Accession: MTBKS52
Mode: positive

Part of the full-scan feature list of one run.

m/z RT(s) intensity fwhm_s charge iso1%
494.433 1006 2.6e1 7 - -
547.446 1006 2.5e1 3 - -
468.420 1006 1.8e1 4 - -
541.503 1006 1.5e1 4 - -
622.578 1006 7.3e1 9 - -
265.953 1006 5.8e1 18 - -
595.548 1006 4.3e1 8 - -
581.544 1006 4.2e1 6 - -
526.502 1006 4.1e1 8 - -
689.601 1006 3.9e1 9 - -
575.491 1006 3.1e1 6 - -
525.476 1006 2.3e1 11 - -
226.944 1007 6.4e1 5 - -
621.555 1007 4.6e1 6 - -
692.643 1007 4.3e1 7 - -
688.618 1007 4.1e1 3 - -
612.597 1007 3.0e1 3 - -
756.659 1007 1.9e1 5 - -
504.080 1007 1.6e1 3 - -
551.139 1007 8.2e1 4 - -
650.593 1007 6.5e1 8 - -
414.250 1007 5.7e1 8 - -
556.547 1007 2.2e1 6 - -
685.560 1007 2.0e1 5 - -
566.522 1008 7.5e1 17 - -
520.110 1008 6.0e1 4 - -
568.533 1008 6.0e1 8 1 49
521.099 1008 6.0e1 6 1 34
554.520 1008 5.0e1 4 - -
558.055 1008 3.9e1 5 - -
597.567 1008 3.6e1 3 - -
503.082 1008 2.9e1 5 - -
564.154 1008 7.9e1 6 1 58
565.145 1008 5.3e1 6 - -
577.504 1008 4.2e1 9 - -
580.150 1008 3.9e1 4 - -
538.491 1009 6.4e1 9 - -
603.507 1009 4.6e1 5 - -
519.430 1009 1.6e1 6 - -
596.565 1009 6.8e1 9 - -
